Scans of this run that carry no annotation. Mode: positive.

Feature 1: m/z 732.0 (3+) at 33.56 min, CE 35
766.3 <100>,
663.4 <98>,
896.6 <88>,
878.7 <86>,
991.5 <61>,
1074.6 <60>,
767.1 <54>,
839.9 <51>,
1025.1 <49>,
1024.4 <48>,
931.5 <48>,
403.2 <46>,
879.6 <46>,
702.6 <44>,
1033.8 <43>,
664.4 <39>,
721.0 <37>,
988.9 <37>

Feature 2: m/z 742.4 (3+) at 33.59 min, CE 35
711.1 <100>,
731.1 <94>,
677.5 <85>,
1033.3 <79>,
766.7 <78>,
805.6 <72>,
417.3 <58>,
530.4 <52>,
848.7 <48>,
878.6 <47>,
561.0 <43>,
1120.6 <43>,
775.2 <41>,
991.6 <39>,
839.9 <37>,
1024.6 <37>,
905.0 <37>,
1105.7 <35>

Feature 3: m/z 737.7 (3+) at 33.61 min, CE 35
905.3 <100>,
1033.6 <76>,
711.2 <72>,
726.5 <66>,
403.2 <63>,
766.7 <62>,
663.5 <60>,
997.8 <59>,
1033.0 <57>,
848.6 <57>,
878.5 <53>,
775.0 <47>,
791.5 <47>,
896.4 <45>,
561.0 <43>,
840.2 <39>,
1024.4 <38>,
962.2 <37>

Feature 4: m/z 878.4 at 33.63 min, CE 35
861.5 <100>,
860.6 <80>,
850.5 <65>,
765.4 <53>,
859.8 <19>,
833.5 <17>,
761.5 <15>,
779.4 <14>,
843.5 <14>,
551.4 <12>,
664.5 <9>,
692.4 <9>,
763.6 <8>,
748.4 <8>,
650.4 <8>,
842.7 <7>,
764.7 <7>,
747.4 <7>

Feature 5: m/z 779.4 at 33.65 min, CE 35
762.4 <100>,
761.5 <64>,
664.4 <40>,
666.4 <38>,
751.5 <36>,
551.3 <33>,
480.3 <26>,
744.5 <23>,
734.4 <16>,
534.3 <15>,
437.2 <13>,
647.5 <13>,
648.5 <8>,
591.5 <8>,
646.5 <8>,
760.8 <7>,
743.5 <6>,
619.5 <6>

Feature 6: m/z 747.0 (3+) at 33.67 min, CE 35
735.8 <100>,
691.5 <90>,
711.1 <89>,
544.5 <78>,
848.7 <69>,
766.7 <67>,
431.3 <61>,
819.6 <58>,
840.2 <57>,
919.1 <56>,
1120.7 <47>,
878.6 <39>,
991.5 <38>,
775.2 <36>,
1033.3 <36>,
896.4 <35>,
574.9 <31>,
702.2 <30>

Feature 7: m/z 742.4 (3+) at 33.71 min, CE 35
677.5 <100>,
731.1 <85>,
710.9 <77>,
805.5 <73>,
530.4 <67>,
417.3 <64>,
766.4 <64>,
1033.2 <64>,
878.5 <62>,
1024.7 <59>,
848.6 <57>,
905.1 <56>,
1120.7 <48>,
896.7 <48>,
991.6 <44>,
840.2 <44>,
561.0 <42>,
1105.6 <38>

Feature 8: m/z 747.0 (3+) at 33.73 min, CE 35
735.7 <100>,
691.5 <82>,
544.4 <81>,
711.0 <63>,
819.6 <62>,
766.7 <62>,
431.3 <56>,
919.2 <54>,
575.0 <52>,
848.4 <52>,
878.5 <46>,
1033.3 <45>,
775.3 <40>,
991.6 <36>,
560.7 <36>,
1047.1 <36>,
839.9 <35>,
1120.7 <34>

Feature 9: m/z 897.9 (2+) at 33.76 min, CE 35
777.5 <100>,
1000.4 <41>,
690.5 <37>,
880.0 <23>,
447.4 <22>,
1330.6 <16>,
1018.4 <16>,
633.5 <12>,
1087.5 <12>,
1348.5 <12>,
1003.6 <12>,
880.7 <7>,
872.6 <7>,
1105.4 <7>,
774.4 <6>,
869.4 <6>,
1144.6 <5>,
982.5 <5>

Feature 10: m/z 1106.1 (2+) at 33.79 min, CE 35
1091.6 <100>,
1333.8 <86>,
1547.9 <83>,
1088.6 <81>,
1548.9 <68>,
1432.8 <65>,
1220.6 <61>,
1089.4 <60>,
878.5 <58>,
956.8 <50>,
1334.8 <49>,
991.6 <46>,
779.3 <44>,
1087.5 <41>,
1433.7 <37>,
664.5 <32>,
1092.7 <29>,
1809.9 <25>

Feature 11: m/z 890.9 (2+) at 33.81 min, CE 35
763.5 <100>,
872.7 <59>,
873.6 <42>,
1000.4 <41>,
676.4 <38>,
876.5 <33>,
1018.4 <21>,
433.3 <19>,
1330.7 <15>,
989.6 <13>,
690.3 <13>,
855.6 <12>,
1348.6 <11>,
777.6 <10>,
1087.5 <10>,
869.2 <10>,
619.5 <9>,
774.4 <8>

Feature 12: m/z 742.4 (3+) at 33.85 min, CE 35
711.2 <100>,
731.1 <84>,
677.5 <81>,
1033.3 <81>,
805.6 <60>,
766.6 <57>,
905.3 <49>,
417.2 <47>,
878.5 <44>,
530.4 <42>,
561.0 <40>,
1120.7 <34>,
991.6 <34>,
1024.8 <33>,
997.9 <31>,
896.4 <28>,
1105.7 <27>,
839.8 <25>

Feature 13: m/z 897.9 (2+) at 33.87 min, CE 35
777.5 <100>,
1000.5 <45>,
690.5 <40>,
880.2 <28>,
447.3 <22>,
1018.4 <17>,
1330.6 <15>,
1003.7 <14>,
1087.5 <13>,
633.4 <12>,
1348.5 <12>,
774.4 <8>,
872.5 <7>,
869.4 <7>,
982.4 <6>,
871.3 <6>,
1105.5 <6>,
887.4 <5>

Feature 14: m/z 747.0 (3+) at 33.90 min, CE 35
711.1 <100>,
691.5 <92>,
544.4 <89>,
766.6 <77>,
819.6 <64>,
905.3 <61>,
736.0 <59>,
840.1 <57>,
431.5 <56>,
1120.6 <51>,
896.5 <46>,
878.5 <42>,
848.4 <40>,
702.4 <39>,
1033.3 <38>,
560.7 <38>,
775.5 <38>,
991.6 <36>

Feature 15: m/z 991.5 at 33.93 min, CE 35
974.6 <100>,
878.6 <86>,
973.7 <76>,
963.5 <70>,
946.6 <26>,
860.6 <23>,
892.6 <17>,
956.6 <14>,
692.4 <12>,
763.6 <12>,
805.5 <12>,
777.5 <11>,
973.0 <11>,
664.4 <11>,
761.4 <10>,
862.6 <9>,
649.5 <9>,
551.4 <8>

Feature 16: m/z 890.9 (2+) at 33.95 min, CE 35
763.4 <100>,
873.5 <73>,
876.6 <36>,
676.4 <36>,
1000.5 <36>,
764.5 <31>,
872.5 <29>,
433.3 <21>,
1001.5 <21>,
989.6 <20>,
1330.6 <16>,
877.6 <14>,
1348.5 <13>,
1018.5 <13>,
774.3 <11>,
1087.4 <10>,
619.5 <10>,
1331.6 <9>

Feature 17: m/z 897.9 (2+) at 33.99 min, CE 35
777.5 <100>,
1000.4 <45>,
690.5 <36>,
880.0 <24>,
447.3 <22>,
1018.5 <17>,
1330.5 <15>,
1003.7 <14>,
633.4 <13>,
1348.6 <11>,
1087.6 <10>,
774.4 <9>,
880.6 <9>,
872.5 <8>,
982.5 <7>,
1105.5 <7>,
869.5 <6>,
871.3 <5>

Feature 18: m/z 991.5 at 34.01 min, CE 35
973.6 <100>,
974.6 <95>,
878.6 <86>,
963.6 <61>,
892.5 <25>,
946.6 <18>,
860.7 <17>,
956.7 <15>,
877.9 <12>,
805.6 <12>,
861.6 <9>,
551.4 <9>,
955.6 <9>,
761.5 <9>,
876.5 <9>,
777.5 <9>,
859.9 <8>,
779.4 <8>

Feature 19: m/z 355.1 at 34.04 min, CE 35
267.0 <100>,
284.8 <16>,
337.1 <7>,
339.2 <4>,
336.4 <3>,
269.0 <2>,
338.3 <2>,
345.7 <1>

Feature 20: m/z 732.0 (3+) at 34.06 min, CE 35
766.4 <100>,
878.4 <94>,
663.4 <79>,
1074.5 <70>,
991.6 <64>,
720.4 <55>,
1033.7 <50>,
767.2 <45>,
1024.7 <44>,
560.8 <44>,
403.4 <41>,
988.8 <35>,
896.4 <34>,
717.4 <34>,
839.6 <33>,
1015.8 <33>,
1120.6 <32>,
879.6 <29>

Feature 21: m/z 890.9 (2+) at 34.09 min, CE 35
763.5 <100>,
872.6 <94>,
1000.5 <57>,
676.5 <40>,
873.7 <37>,
876.7 <30>,
433.2 <26>,
1018.4 <16>,
1330.8 <16>,
690.5 <13>,
1087.4 <12>,
1348.5 <12>,
989.6 <12>,
777.5 <10>,
854.7 <9>,
774.2 <9>,
868.9 <9>,
855.6 <9>

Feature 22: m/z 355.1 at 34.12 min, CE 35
267.0 <100>,
285.1 <13>,
337.0 <8>,
339.1 <4>,
284.4 <2>,
336.3 <2>,
268.9 <2>,
338.1 <1>

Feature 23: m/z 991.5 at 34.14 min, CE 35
973.5 <100>,
974.5 <90>,
878.4 <90>,
963.6 <61>,
892.5 <19>,
946.6 <16>,
860.6 <14>,
805.4 <11>,
551.4 <11>,
761.6 <10>,
876.0 <9>,
956.6 <9>,
861.6 <9>,
664.5 <8>,
763.6 <8>,
874.6 <8>,
777.5 <7>,
876.7 <6>

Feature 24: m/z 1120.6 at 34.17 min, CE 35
1102.8 <100>,
1103.7 <88>,
1007.6 <71>,
1092.7 <53>,
878.5 <26>,
1102.0 <25>,
991.6 <21>,
1084.8 <15>,
989.5 <14>,
1021.5 <14>,
860.6 <13>,
906.7 <12>,
934.6 <12>,
1085.7 <11>,
779.6 <11>,
664.6 <11>,
1075.7 <10>,
775.4 <10>

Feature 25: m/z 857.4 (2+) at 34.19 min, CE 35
1120.6 <100>,
991.6 <87>,
766.3 <71>,
775.0 <70>,
836.5 <69>,
878.6 <53>,
1420.7 <47>,
723.4 <43>,
840.4 <40>,
838.8 <40>,
839.5 <34>,
711.1 <26>,
594.3 <24>,
775.7 <23>,
1291.7 <22>,
743.0 <20>,
819.2 <19>,
820.5 <19>

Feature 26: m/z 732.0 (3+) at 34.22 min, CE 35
878.6 <100>,
663.4 <69>,
766.3 <58>,
702.2 <52>,
989.0 <48>,
1074.6 <48>,
1033.8 <46>,
991.5 <43>,
896.4 <40>,
561.0 <38>,
720.6 <36>,
1024.4 <35>,
713.5 <34>,
664.5 <34>,
1025.2 <34>,
839.9 <33>,
791.3 <33>,
658.7 <32>

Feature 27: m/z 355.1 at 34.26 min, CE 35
267.0 <100>,
284.9 <16>,
336.9 <8>,
339.1 <3>,
268.9 <2>,
338.2 <1>,
345.6 <1>,
319.0 <1>,
310.9 <1>

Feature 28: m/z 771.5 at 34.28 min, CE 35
526.3 <100>,
413.2 <89>,
512.3 <81>,
625.2 <54>,
458.4 <50>,
753.4 <49>,
580.4 <35>,
758.3 <35>,
498.2 <33>,
359.2 <31>,
508.3 <27>,
481.4 <26>,
467.2 <25>,
300.0 <25>,
735.1 <24>,
597.3 <22>,
368.2 <19>,
752.2 <19>

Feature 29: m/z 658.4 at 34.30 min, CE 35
413.1 <100>,
458.5 <98>,
640.2 <47>,
300.2 <47>,
467.3 <36>,
385.2 <34>,
484.3 <32>,
512.3 <27>,
246.2 <25>,
494.4 <20>,
399.1 <20>,
359.2 <19>,
201.0 <17>,
639.5 <16>,
354.2 <15>,
395.2 <13>,
612.0 <11>,
368.2 <11>

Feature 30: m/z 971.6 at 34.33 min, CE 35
595.3 <100>,
708.4 <50>,
613.4 <44>,
726.6 <42>,
496.1 <36>,
825.5 <23>,
712.4 <21>,
694.2 <21>,
807.6 <15>,
458.3 <12>,
658.5 <12>,
959.3 <11>,
482.2 <10>,
609.3 <10>,
681.7 <10>,
526.3 <9>,
698.5 <9>,
954.3 <8>

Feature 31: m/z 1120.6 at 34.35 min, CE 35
1102.5 <100>,
1103.7 <75>,
1092.7 <62>,
1007.5 <53>,
1021.7 <26>,
878.4 <21>,
989.5 <21>,
1075.6 <19>,
1085.7 <14>,
991.6 <13>,
1074.5 <12>,
1046.7 <11>,
906.5 <10>,
1008.1 <10>,
973.5 <10>,
974.7 <10>,
1084.7 <10>,
860.6 <9>

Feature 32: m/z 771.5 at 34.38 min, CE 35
526.2 <100>,
413.3 <88>,
512.2 <88>,
625.4 <58>,
753.4 <55>,
458.5 <53>,
498.1 <41>,
508.2 <40>,
758.8 <36>,
580.5 <31>,
481.3 <30>,
467.4 <27>,
359.2 <27>,
536.3 <26>,
494.1 <24>,
385.1 <24>,
423.1 <18>,
300.0 <17>

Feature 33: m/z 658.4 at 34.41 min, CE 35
458.5 <100>,
413.1 <91>,
300.1 <53>,
640.2 <35>,
512.2 <33>,
467.4 <27>,
484.4 <26>,
385.4 <26>,
639.4 <21>,
494.3 <21>,
359.2 <15>,
246.2 <15>,
595.0 <15>,
649.5 <14>,
399.1 <13>,
423.0 <12>,
611.9 <12>,
648.5 <12>

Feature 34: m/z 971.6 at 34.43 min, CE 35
595.3 <100>,
726.3 <45>,
708.5 <41>,
613.4 <29>,
496.3 <26>,
694.3 <19>,
807.6 <18>,
495.7 <18>,
953.7 <16>,
825.5 <16>,
712.4 <14>,
681.3 <14>,
952.9 <13>,
526.2 <13>,
482.1 <12>,
698.5 <10>,
946.0 <9>,
658.5 <9>

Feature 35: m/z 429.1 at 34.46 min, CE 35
341.0 <100>,
411.2 <13>,
358.6 <11>,
410.4 <7>,
319.0 <6>,
412.2 <3>,
357.5 <2>,
258.1 <2>,
385.1 <2>,
393.0 <2>,
209.0 <2>,
420.0 <1>,
394.3 <1>,
370.7 <1>,
428.7 <1>,
369.2 <1>,
382.3 <1>,
383.1 <1>

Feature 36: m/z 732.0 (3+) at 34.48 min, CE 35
878.6 <100>,
702.1 <68>,
713.8 <67>,
766.5 <61>,
896.4 <59>,
663.5 <58>,
1074.6 <46>,
840.1 <42>,
1033.6 <41>,
991.7 <40>,
988.8 <40>,
694.6 <38>,
932.0 <37>,
1120.7 <35>,
879.7 <35>,
791.5 <34>,
516.4 <34>,
649.8 <33>

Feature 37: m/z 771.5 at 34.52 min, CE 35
526.2 <100>,
413.2 <94>,
512.3 <70>,
625.4 <63>,
753.0 <47>,
458.4 <40>,
580.2 <34>,
498.3 <29>,
508.3 <26>,
753.6 <26>,
423.1 <25>,
300.2 <22>,
314.3 <22>,
467.4 <22>,
385.2 <20>,
597.3 <20>,
359.4 <19>,
757.3 <19>

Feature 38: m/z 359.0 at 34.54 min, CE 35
341.0 <100>,
147.1 <15>,
270.1 <12>,
326.9 <9>,
318.0 <8>,
269.1 <7>,
359.2 <6>,
130.1 <5>,
271.0 <5>,
315.2 <5>,
268.2 <4>,
331.1 <4>,
339.2 <4>,
342.1 <4>,
324.4 <4>,
313.2 <4>,
264.9 <3>,
287.0 <3>

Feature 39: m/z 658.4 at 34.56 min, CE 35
458.4 <100>,
413.2 <92>,
640.2 <67>,
512.3 <50>,
300.2 <48>,
641.3 <36>,
484.4 <35>,
467.3 <34>,
385.1 <33>,
299.2 <29>,
246.2 <28>,
494.3 <23>,
327.0 <21>,
649.0 <18>,
399.3 <18>,
359.4 <17>,
201.1 <17>,
423.3 <16>

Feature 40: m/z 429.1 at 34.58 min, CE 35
341.0 <100>,
411.1 <12>,
358.6 <10>,
410.3 <6>,
319.0 <5>,
412.2 <2>,
394.2 <2>,
258.1 <2>,
393.1 <2>,
383.0 <2>,
335.2 <2>,
385.0 <1>,
357.1 <1>,
400.2 <1>,
429.0 <1>,
301.1 <1>,
357.8 <1>

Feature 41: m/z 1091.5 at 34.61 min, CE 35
1074.6 <100>,
1073.2 <82>,
928.5 <58>,
857.3 <58>,
403.3 <46>,
911.7 <38>,
945.6 <29>,
840.4 <29>,
516.4 <26>,
786.3 <25>,
874.5 <23>,
1056.4 <22>,
692.2 <19>,
791.6 <18>,
910.7 <17>,
1064.2 <16>,
814.5 <14>,
883.5 <14>

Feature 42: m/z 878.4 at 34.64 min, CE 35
861.5 <100>,
860.5 <98>,
850.6 <69>,
765.5 <64>,
843.5 <20>,
761.3 <16>,
779.5 <16>,
859.6 <15>,
551.3 <12>,
664.6 <12>,
833.6 <12>,
692.5 <12>,
832.8 <11>,
650.4 <8>,
764.6 <8>,
842.4 <7>,
763.5 <7>,
733.3 <7>

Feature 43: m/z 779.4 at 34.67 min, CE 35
762.5 <100>,
761.5 <72>,
664.4 <41>,
666.2 <40>,
751.4 <35>,
551.4 <28>,
480.4 <27>,
734.5 <22>,
744.4 <21>,
760.6 <20>,
647.4 <20>,
437.3 <13>,
534.3 <13>,
619.4 <8>,
252.2 <7>,
707.5 <7>,
591.4 <6>,
646.4 <6>

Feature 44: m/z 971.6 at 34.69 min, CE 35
595.4 <100>,
708.4 <50>,
613.4 <35>,
726.4 <32>,
496.3 <30>,
482.3 <19>,
825.4 <17>,
807.7 <17>,
953.9 <12>,
953.2 <12>,
694.6 <10>,
667.3 <10>,
458.4 <9>,
658.5 <9>,
693.9 <9>,
681.6 <8>,
954.8 <8>,
367.2 <8>

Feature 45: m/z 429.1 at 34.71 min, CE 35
341.1 <100>,
358.6 <12>,
411.1 <11>,
318.9 <5>,
410.4 <5>,
357.7 <3>,
412.2 <3>,
400.3 <2>,
383.3 <2>,
209.1 <2>,
393.1 <1>,
258.2 <1>,
384.4 <1>,
409.2 <1>,
385.2 <1>,
335.0 <1>,
429.1 <1>

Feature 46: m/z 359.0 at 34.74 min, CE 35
341.2 <100>,
340.6 <29>,
270.0 <16>,
269.1 <14>,
327.1 <12>,
147.1 <10>,
286.9 <9>,
271.1 <8>,
359.0 <7>,
130.1 <7>,
322.9 <5>,
225.1 <4>,
245.0 <4>,
268.2 <4>,
338.5 <4>,
312.4 <4>,
287.9 <4>,
318.1 <4>

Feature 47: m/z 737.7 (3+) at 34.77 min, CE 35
905.2 <100>,
711.1 <82>,
1033.7 <64>,
663.4 <57>,
403.3 <53>,
1033.0 <50>,
791.5 <49>,
766.4 <48>,
726.5 <43>,
878.5 <43>,
962.3 <41>,
896.4 <41>,
561.0 <40>,
1024.5 <37>,
1091.5 <34>,
997.6 <31>,
1025.2 <30>,
991.7 <29>

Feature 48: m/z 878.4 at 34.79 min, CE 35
861.5 <100>,
860.6 <96>,
850.5 <66>,
765.4 <51>,
779.4 <16>,
833.6 <15>,
761.3 <15>,
843.5 <14>,
859.9 <14>,
551.3 <14>,
664.5 <11>,
692.4 <9>,
859.1 <8>,
764.5 <8>,
749.5 <8>,
842.7 <7>,
763.4 <7>,
579.3 <7>

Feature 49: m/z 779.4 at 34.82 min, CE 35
762.5 <100>,
761.5 <95>,
664.4 <50>,
751.4 <43>,
551.3 <37>,
666.5 <31>,
480.2 <27>,
744.5 <25>,
760.4 <19>,
534.3 <18>,
734.5 <15>,
665.9 <14>,
647.4 <14>,
437.3 <10>,
743.6 <9>,
649.3 <8>,
646.5 <8>,
636.5 <8>

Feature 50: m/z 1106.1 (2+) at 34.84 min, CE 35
1091.6 <100>,
1547.8 <85>,
1333.8 <84>,
1088.6 <77>,
1432.7 <74>,
1548.9 <71>,
956.7 <63>,
878.5 <62>,
991.7 <53>,
1220.7 <47>,
1092.7 <45>,
664.5 <41>,
1334.8 <40>,
1433.8 <39>,
1774.9 <37>,
1089.6 <37>,
997.8 <35>,
1809.0 <32>

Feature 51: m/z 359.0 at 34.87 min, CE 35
341.1 <100>,
340.3 <20>,
270.1 <15>,
269.1 <15>,
147.1 <11>,
358.8 <9>,
271.1 <7>,
327.2 <6>,
267.9 <5>,
130.2 <4>,
265.0 <4>,
323.0 <4>,
295.3 <4>,
246.1 <4>,
315.1 <4>,
342.9 <4>,
326.6 <4>,
317.2 <3>

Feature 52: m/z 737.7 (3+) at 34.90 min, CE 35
905.2 <100>,
711.1 <82>,
1033.7 <67>,
403.3 <61>,
766.7 <60>,
1033.0 <57>,
726.6 <56>,
663.5 <56>,
896.7 <54>,
561.0 <48>,
1024.5 <45>,
791.5 <45>,
848.7 <43>,
962.3 <36>,
878.6 <35>,
516.4 <34>,
774.9 <34>,
998.1 <33>

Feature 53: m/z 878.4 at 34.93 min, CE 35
860.5 <100>,
861.5 <98>,
765.5 <62>,
850.6 <61>,
761.5 <19>,
833.5 <17>,
551.4 <15>,
843.6 <14>,
779.5 <14>,
664.4 <12>,
842.8 <10>,
747.5 <9>,
859.4 <9>,
666.4 <8>,
763.5 <8>,
692.6 <7>,
762.4 <7>,
650.5 <7>

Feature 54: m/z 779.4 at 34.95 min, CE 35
762.5 <100>,
761.5 <85>,
751.4 <54>,
664.4 <50>,
551.3 <36>,
666.6 <33>,
480.3 <28>,
744.4 <24>,
734.4 <16>,
760.6 <15>,
647.4 <14>,
646.3 <12>,
534.4 <12>,
437.2 <11>,
665.9 <10>,
743.0 <9>,
533.8 <8>,
591.4 <8>

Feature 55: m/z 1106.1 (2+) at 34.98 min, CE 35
1088.8 <100>,
1333.8 <100>,
1547.8 <98>,
1432.7 <78>,
1091.7 <74>,
956.8 <74>,
878.5 <67>,
1548.9 <64>,
1220.7 <61>,
1089.7 <56>,
1334.9 <56>,
1809.1 <46>,
1092.7 <44>,
779.4 <43>,
1433.9 <41>,
991.7 <39>,
664.5 <36>,
1221.8 <29>

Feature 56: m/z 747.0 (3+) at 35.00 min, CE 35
711.2 <100>,
766.7 <80>,
544.5 <79>,
691.6 <72>,
848.7 <70>,
728.9 <66>,
735.5 <64>,
431.4 <56>,
775.0 <50>,
840.6 <46>,
736.3 <43>,
1120.8 <42>,
819.5 <36>,
737.8 <34>,
1033.5 <32>,
878.6 <30>,
681.4 <29>,
1047.5 <29>

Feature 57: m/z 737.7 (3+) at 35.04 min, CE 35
905.3 <100>,
711.1 <96>,
1033.7 <73>,
896.8 <73>,
1033.0 <73>,
403.4 <71>,
791.6 <68>,
726.5 <67>,
766.7 <61>,
663.5 <57>,
775.2 <52>,
989.3 <47>,
1025.1 <46>,
878.5 <45>,
516.3 <43>,
840.2 <43>,
1024.4 <43>,
991.6 <42>

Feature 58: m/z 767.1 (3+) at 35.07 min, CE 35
1077.3 <100>,
1068.5 <37>,
755.6 <25>,
977.6 <21>,
1020.8 <11>,
605.6 <9>,
1069.2 <9>,
1060.3 <8>,
1059.6 <7>,
719.6 <7>,
596.4 <7>,
653.4 <7>,
662.1 <7>,
652.8 <7>,
1012.2 <7>,
862.6 <6>,
749.2 <6>,
644.2 <6>

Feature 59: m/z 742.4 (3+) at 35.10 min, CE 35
711.2 <100>,
677.5 <84>,
766.7 <77>,
1033.4 <62>,
805.5 <60>,
730.9 <53>,
840.1 <51>,
530.4 <50>,
417.3 <49>,
561.1 <47>,
1024.8 <42>,
878.5 <42>,
1120.7 <41>,
848.4 <32>,
646.5 <31>,
1088.6 <30>,
1105.7 <30>,
991.8 <29>

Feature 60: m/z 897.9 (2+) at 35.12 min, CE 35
777.5 <100>,
1000.4 <41>,
690.4 <35>,
880.2 <26>,
447.4 <22>,
1018.4 <17>,
633.5 <13>,
1348.5 <12>,
1330.6 <12>,
1003.6 <10>,
1087.7 <10>,
774.2 <10>,
759.5 <8>,
869.4 <7>,
887.2 <7>,
872.6 <7>,
871.3 <7>,
875.4 <7>

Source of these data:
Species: Homo sapiens
Instrument: Thermo LTQ XL
Treatment: exercise on treadmill
Fraction: gel slice S
Material: sweat
Method: gel loaded with 2ug_Protein
Run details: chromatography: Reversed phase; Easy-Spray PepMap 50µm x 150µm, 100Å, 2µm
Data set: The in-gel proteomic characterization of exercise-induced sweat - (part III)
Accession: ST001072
